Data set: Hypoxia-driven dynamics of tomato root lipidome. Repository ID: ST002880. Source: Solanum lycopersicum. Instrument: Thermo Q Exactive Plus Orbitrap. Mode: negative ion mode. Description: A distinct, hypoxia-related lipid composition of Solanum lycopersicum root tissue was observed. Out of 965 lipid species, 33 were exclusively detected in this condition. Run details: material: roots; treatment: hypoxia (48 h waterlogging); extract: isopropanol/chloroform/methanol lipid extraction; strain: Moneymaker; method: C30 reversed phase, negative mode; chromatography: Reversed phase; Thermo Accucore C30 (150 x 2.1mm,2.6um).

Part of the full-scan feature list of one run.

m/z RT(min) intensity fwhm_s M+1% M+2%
136.8903 16.27 1.4e5 34 - -
112.9445 16.27 1.3e5 4 - -
158.9826 16.27 6.6e4 3 - -
127.0387 16.27 6.2e4 5 - -
827.5896 16.29 3.1e5 11 55 17
113.9875 16.30 5.6e5 18 - -
134.8933 16.30 4.3e5 34 - -
200.8581 16.30 3.2e5 32 - -
117.9176 16.30 2.6e5 3 - -
259.9005 16.30 1.9e5 33 - -
112.9456 16.30 1.6e5 14 - -
158.9811 16.30 6.3e4 24 - -
115.8792 16.30 5.9e4 9 - -
113.0235 16.32 1.7e5 4 - -
256.9061 16.33 8.8e4 33 - -
112.9802 16.36 1.7e5 12 - -
335.8558 16.36 6.0e4 39 - -
133.9223 16.37 3.7e5 15 - -
333.8557 16.37 8.0e4 33 - -
101.9226 16.37 6.1e4 38 - -
763.5493 16.38 7.7e4 7 - -
274.8957 16.38 6.1e4 33 - -
135.8935 16.38 6.0e4 32 - -
189.9202 16.39 4.3e5 87 - -
336.8555 16.39 1.2e5 37 - -
330.8568 16.39 7.2e4 35 - -
113.9248 16.40 4.4e5 17 - -
118.9228 16.40 3.7e5 6 - -
114.9326 16.40 2.9e5 10 - -
146.9206 16.40 1.8e5 56 9 -
130.9276 16.40 1.7e5 41 - -
303.8983 16.40 1.2e5 54 26 -
115.9150 16.40 7.1e4 17 - -
158.9675 16.40 6.8e4 27 - -
102.9304 16.40 6.7e4 52 - -
115.8792 16.40 6.7e4 8 - -
214.9086 16.40 6.2e4 54 - -
101.9399 16.40 6.0e4 26 - -
199.8503 16.42 1.1e5 39 - -
201.8583 16.42 7.8e4 32 - -
184.8889 16.42 6.4e4 38 - -
100.9244 16.46 2.1e5 9 9 -
117.9177 16.47 2.7e5 12 - -
334.8545 16.47 8.5e4 34 - -
160.9343 16.48 9.0e4 53 - -
112.9804 16.51 1.5e5 12 - -
113.9875 16.52 5.5e5 11 - -
133.9223 16.52 4.1e5 13 - -
471.3841 16.52 2.8e5 10 38 -
756.5548 16.52 2.2e5 12 54 13
113.0226 16.52 1.8e5 6 - -
157.0495 16.52 6.8e4 185 - -
158.9689 16.52 5.9e4 5 - -
338.8574 16.52 5.9e4 37 - -
146.9264 16.53 1.0e5 57 - -
118.9351 16.53 9.5e4 56 - -
159.8928 16.53 6.5e4 63 - -
158.9895 16.55 1.1e5 11 - -
158.9813 16.55 6.1e4 18 - -
112.9799 16.56 1.4e5 5 - -
113.0229 16.59 2.0e5 8 - -
160.8915 16.59 6.9e4 52 - -
100.9245 16.60 1.9e5 16 - -
162.8923 16.64 9.4e4 63 - -
257.9083 16.64 8.2e4 65 - -
744.5550 16.64 6.3e4 9 44 -
294.9502 16.65 7.3e4 60 - -
158.9896 16.67 1.1e5 26 - -
113.9875 16.68 5.5e5 3 - -
114.9326 16.68 2.0e5 13 - -
112.9808 16.68 1.4e5 6 - -
112.9447 16.69 1.6e5 4 - -
112.9800 16.69 1.5e5 8 - -
827.5895 16.70 9.8e4 10 - -
112.9461 16.71 1.5e5 2 - -
113.0230 16.75 2.3e5 6 - -
112.9799 16.75 1.8e5 8 - -
114.9884 16.78 1.2e5 69 - -
991.6574 16.78 1.2e5 11 61 29
722.5554 16.78 1.1e5 9 47 14
146.9223 16.78 9.1e4 37 - -
180.9723 16.78 8.8e4 27 - -
113.0236 16.82 1.7e5 3 - -
756.5550 16.86 7.6e4 11 - -
248.9602 16.89 3.1e5 23 - -
112.9804 16.89 1.4e5 15 - -
158.9674 16.89 6.4e4 7 - -
928.6343 16.93 1.7e5 9 54 18
937.5335 16.95 3.0e5 7 74 42
974.6238 16.96 2.4e5 13 70 26
145.0494 16.96 2.1e5 23 - -
294.9502 16.96 7.8e4 11 - -
637.5050 16.96 7.8e4 6 34 -
158.9676 16.96 7.3e4 22 - -
280.8982 16.96 6.5e4 10 - -
149.9357 16.97 3.8e5 79 - -
133.9223 16.97 2.9e5 8 - -
681.5119 16.97 1.1e5 9 45 18
849.5882 16.97 1.0e5 10 50 14
261.9140 16.97 1.0e5 13 - -
342.8549 16.97 9.3e4 13 - -
341.8572 16.97 8.0e4 13 - -
187.8879 16.99 6.4e4 14 - -
136.8903 17.03 2.7e5 19 - -
135.8935 17.03 1.1e5 15 - -
159.0390 17.03 6.0e4 13 - -
160.9727 17.04 3.1e5 142 - -
158.9812 17.04 6.9e4 21 - -
133.9223 17.09 3.1e5 7 - -
932.6749 17.09 2.2e5 10 62 20
114.9326 17.09 2.2e5 16 - -
145.0494 17.09 2.2e5 24 - -
171.0653 17.09 7.4e4 171 - -
112.9801 17.10 1.7e5 9 - -
113.0229 17.11 2.0e5 5 - -
112.9443 17.11 1.2e5 5 - -
158.9895 17.11 1.0e5 13 - -
112.9459 17.14 1.5e5 6 - -
158.9676 17.14 7.9e4 21 - -
156.9799 17.15 5.4e5 54 - -
840.5758 17.15 4.5e5 12 49 -
133.9223 17.15 3.4e5 13 - -
113.0233 17.17 1.8e5 4 - -
256.9061 17.17 8.8e4 28 - -
114.9326 17.18 2.6e5 8 - -
870.6231 17.18 6.9e4 9 58 -
115.9152 17.18 6.3e4 10 - -
112.9801 17.20 1.9e5 13 - -
259.9005 17.21 1.6e5 31 - -
333.8558 17.21 8.3e4 19 - -
330.8567 17.22 7.2e4 15 - -
335.8559 17.23 6.0e4 18 - -
160.9343 17.24 7.3e4 15 - -
113.9248 17.26 4.2e5 31 - -
199.8503 17.26 9.2e4 16 - -
156.8937 17.26 6.8e4 16 - -
201.8583 17.26 6.4e4 29 - -
303.8983 17.28 1.1e5 17 - -
575.3927 17.28 8.3e4 11 54 -
115.8791 17.28 6.1e4 4 - -
257.9083 17.29 8.4e4 40 - -
334.8545 17.29 8.4e4 21 - -
461.4000 17.31 3.2e5 11 30 7
112.9460 17.32 1.6e5 5 - -
173.9252 17.33 7.1e4 45 - -
842.5858 17.33 6.8e4 22 - -
127.0387 17.33 6.0e4 9 - -
158.9896 17.34 1.0e5 11 - -
828.5760 17.35 1.7e5 13 51 -
112.9801 17.36 1.8e5 10 - -
744.5550 17.38 4.3e5 12 48 12
782.5702 17.39 6.4e4 10 46 -
146.9223 17.41 9.1e4 34 - -
127.0386 17.41 6.5e4 7 - -
113.0234 17.43 2.2e5 2 - -
515.4466 17.43 6.4e4 9 42 -
112.9448 17.46 1.7e5 16 - -
248.9602 17.47 2.8e5 17 6 -
113.0224 17.50 1.9e5 5 - -
112.9801 17.55 1.7e5 11 - -
113.0227 17.57 2.1e5 8 - -
846.6225 17.57 1.2e5 12 54 18
113.9875 17.58 5.6e5 7 - -
133.9223 17.58 2.8e5 15 - -
844.6517 17.58 1.8e5 10 61 -
158.9896 17.59 1.1e5 24 - -
100.9244 17.61 1.8e5 9 - -
765.5284 17.65 1.9e5 8 61 13
100.9245 17.65 1.8e5 9 9 -
113.9248 17.67 3.9e5 43 - -
133.9223 17.67 3.2e5 12 - -
874.6624 17.67 2.8e5 12 51 19
113.0232 17.67 2.2e5 5 - -
112.9800 17.67 1.9e5 14 - -
158.9679 17.67 6.6e4 27 - -
159.0387 17.67 6.0e4 11 - -
113.9875 17.69 5.5e5 9 - -
274.8957 17.70 8.4e4 23 - -
280.8982 17.71 7.0e4 27 - -
256.9061 17.72 1.1e5 15 - -
200.8581 17.73 3.5e5 23 - -
782.5705 17.75 2.3e5 10 47 15
294.9502 17.75 8.2e4 48 - -
201.8583 17.77 8.9e4 20 - -
135.8935 17.77 8.3e4 17 - -
259.9005 17.78 2.2e5 21 - -
113.0232 17.78 2.0e5 4 - -
260.8989 17.78 5.9e4 22 - -
113.9875 17.79 5.2e5 2 - -
136.8903 17.79 2.2e5 17 - -
133.9223 17.82 3.2e5 5 - -
112.9444 17.82 1.5e5 4 - -
158.9676 17.83 6.8e4 15 - -
842.6361 17.86 3.9e5 13 - -
529.4624 17.86 7.9e4 13 - -
849.5885 17.86 6.2e4 10 - -
100.9245 17.87 1.8e5 10 - -
796.5864 17.88 7.8e4 10 59 15
113.0219 17.89 7.5e4 2 - -
843.6395 17.90 2.1e5 13 29 -
